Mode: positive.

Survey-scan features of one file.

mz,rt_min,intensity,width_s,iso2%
143.957,6.55,1.3e1,7,-
127.970,6.55,7.1e0,5,-
171.999,6.56,9.1e0,5,-
112.520,6.56,8.1e0,7,-
137.991,6.56,7.1e0,7,-
154.996,6.58,3.7e1,6,-
130.010,6.58,8.1e0,4,-
117.963,6.58,7.2e0,6,-
158.001,6.59,1.3e1,5,-
100.508,6.60,2.0e1,14,-
117.936,6.60,9.1e0,6,-
549.317,6.61,4.4e1,4,-
114.974,6.63,1.8e1,3,-
171.990,6.64,1.3e1,5,-
110.016,6.65,2.7e1,4,-
158.006,6.65,1.3e1,8,-
143.960,6.66,1.6e1,8,-
145.959,6.66,8.1e0,7,-
143.044,6.67,7.1e0,3,-
241.886,6.68,1.7e1,6,-
111.515,6.69,7.1e0,3,-
111.984,6.70,2.3e1,6,-
130.004,6.70,7.1e0,6,-
110.018,6.71,2.6e1,21,-
182.981,6.71,2.4e1,4,-
303.878,6.71,7.1e0,5,-
165.983,6.73,7.1e0,3,-
126.957,6.73,7.1e0,5,-
112.515,6.76,9.1e0,6,-
201.010,6.76,2.2e1,11,-
114.974,6.76,1.5e1,10,-
157.998,6.76,1.4e1,4,-
258.889,6.77,1.0e1,6,-
112.962,6.78,2.1e1,13,-
140.991,6.78,8.9e0,6,-
185.987,6.79,1.2e1,4,-
184.990,6.79,1.0e1,4,-
199.984,6.80,7.1e0,3,-
182.968,6.81,1.3e1,4,-
143.957,6.81,1.3e1,5,-
111.522,6.81,1.2e1,14,-
154.998,6.82,2.9e1,23,-
113.014,6.82,8.1e0,8,-
159.966,6.82,2.0e1,8,-
241.887,6.82,1.7e1,4,-
112.522,6.83,8.1e0,3,-
158.001,6.87,2.3e1,10,-
186.959,6.88,4.7e1,7,-
169.986,6.88,9.1e0,5,-
182.977,6.89,2.2e1,5,-
139.992,6.89,1.8e1,3,-
111.517,6.89,1.0e1,6,-
131.967,6.89,8.1e0,9,-
102.012,6.90,7.7e0,4,-
111.983,6.92,2.8e1,12,-
143.966,6.92,1.2e1,3,-
126.955,6.92,7.1e0,5,-
102.091,6.93,2.6e1,35,-
115.965,6.94,1.8e1,5,-
169.983,6.97,2.2e1,4,-
158.004,6.98,1.5e1,15,-
149.956,6.98,9.1e0,8,-
557.165,6.99,2.4e1,3,-
114.970,7.00,1.6e1,14,-
331.088,7.00,1.4e1,3,-
498.139,7.02,1.8e1,2,-
169.979,7.04,2.1e1,4,-
241.882,7.04,1.6e1,5,-
143.960,7.04,1.1e1,4,-
186.957,7.05,5.4e1,21,-
171.990,7.06,1.6e1,4,-
111.519,7.06,9.2e0,3,-
714.058,7.07,1.7e1,3,-
139.988,7.09,1.9e1,5,-
144.979,7.09,7.1e0,4,-
182.982,7.10,1.9e1,5,-
115.965,7.12,2.4e1,9,-
140.992,7.13,7.1e0,3,-
239.178,7.15,1.5e1,4,-
307.087,7.15,4.8e1,4,-
374.291,7.15,3.9e1,4,-
213.151,7.15,3.7e1,3,-
387.146,7.15,3.1e1,4,-
1094.516,7.15,2.8e1,3,-
133.100,7.15,2.8e1,4,-
277.214,7.15,1.9e1,3,-
196.145,7.16,4.7e1,2,-
346.265,7.16,3.8e1,4,-
235.174,7.16,3.5e1,5,-
167.141,7.16,1.7e1,3,-
424.154,7.16,1.6e1,3,-
472.143,7.16,8.1e0,3,-
178.131,7.16,8.1e0,3,-
360.275,7.17,3.2e1,3,-
111.979,7.18,2.1e1,4,-
185.980,7.20,1.5e1,3,-
497.143,7.21,5.3e1,4,-
201.008,7.21,1.7e1,3,-
117.958,7.21,9.3e0,8,-
159.962,7.22,1.9e1,9,-
241.889,7.22,1.4e1,5,-
110.018,7.23,2.8e1,16,-
139.992,7.23,1.8e1,6,-
128.952,7.24,5.2e1,5,-
113.015,7.24,8.1e0,4,-
275.892,7.24,7.9e0,4,-
171.996,7.25,1.7e1,4,-
117.934,7.26,1.0e1,4,-
114.973,7.26,1.0e1,7,-
258.888,7.26,9.1e0,3,-
112.956,7.28,1.8e1,2,-
112.517,7.31,1.3e1,3,-
154.994,7.31,3.2e1,4,-
186.960,7.32,5.3e1,6,-
140.995,7.34,9.1e0,5,-
112.523,7.34,7.1e0,5,-
130.014,7.34,7.1e0,6,-
102.094,7.35,2.4e1,5,-
169.980,7.35,2.3e1,6,-
156.986,7.35,1.1e1,5,-
182.982,7.36,2.0e1,10,-
143.962,7.37,1.7e1,9,-
100.509,7.37,2.2e1,29,-
201.009,7.37,1.9e1,3,-
241.892,7.37,1.7e1,4,-
139.990,7.37,1.7e1,5,-
110.017,7.38,2.8e1,8,-
111.985,7.39,2.5e1,5,-
226.183,7.39,1.9e1,3,-
114.970,7.39,1.2e1,8,-
100.006,7.41,8.1e0,4,-
112.959,7.42,1.6e1,6,-
241.886,7.42,1.5e1,3,-
126.956,7.42,7.1e0,6,-
114.976,7.43,1.0e1,8,-
100.507,7.44,1.9e1,6,-
137.981,7.44,1.2e1,4,-
154.999,7.45,3.4e1,7,-
113.016,7.45,9.0e0,6,-
115.965,7.46,2.1e1,4,-
171.990,7.47,2.1e1,6,-
159.962,7.47,1.3e1,3,-
102.092,7.48,2.2e1,15,-
171.997,7.48,1.6e1,7,-
112.016,7.49,4.1e1,25,-
169.977,7.49,1.9e1,7,-
158.004,7.51,1.3e1,7,-
165.127,7.52,4.4e1,3,-
147.118,7.53,3.4e1,4,-
100.512,7.53,2.0e1,6,-
303.890,7.53,9.1e0,4,-
130.010,7.53,7.1e0,5,-
149.954,7.54,8.1e0,10,-
112.516,7.55,1.0e1,7,-
131.970,7.56,8.1e0,4,-
1097.543,7.59,4.4e1,2,-
167.144,7.59,4.1e1,4,-
376.306,7.59,3.4e1,3,-
389.167,7.59,2.8e1,4,-
171.100,7.59,2.2e1,2,-
363.295,7.59,1.2e1,3,-
267.070,7.59,5.3e1,4,-
159.117,7.59,5.3e1,4,-
712.409,7.59,5.1e1,2,-
133.102,7.59,3.8e1,3,-
135.120,7.59,3.7e1,4,-
597.313,7.59,2.5e1,2,-
626.487,7.59,1.2e1,4,-
490.364,7.59,1.2e1,3,-
195.581,7.59,9.1e0,4,-
308.098,7.60,3.2e1,4,-
151.114,7.60,2.7e1,3,-
259.207,7.60,2.3e1,3,-
175.072,7.60,9.1e0,3,-
165.129,7.62,1.9e1,4,-
143.961,7.62,1.2e1,3,-
113.012,7.63,8.1e0,8,-
182.981,7.64,3.0e1,6,-
114.969,7.64,1.0e1,7,-
297.096,7.68,1.1e1,5,-
485.239,7.70,5.5e1,3,-
133.104,7.70,3.1e1,5,-
111.516,7.70,1.2e1,4,-
272.089,7.70,1.2e1,3,-
538.160,7.70,1.1e1,5,-
135.118,7.70,3.2e1,3,-
105.070,7.70,1.8e1,5,-
119.086,7.71,2.4e1,4,-
102.091,7.71,1.8e1,11,-
111.986,7.72,2.1e1,5,-
115.967,7.74,2.1e1,8,-
186.957,7.75,4.6e1,8,-
117.963,7.78,1.3e1,6,-
186.960,7.79,5.4e1,6,-
100.506,7.79,2.2e1,5,-
185.981,7.79,1.3e1,5,-
158.001,7.81,1.3e1,5,-
139.969,7.82,1.3e1,7,-
143.962,7.83,1.5e1,6,-
171.989,7.83,1.4e1,5,-
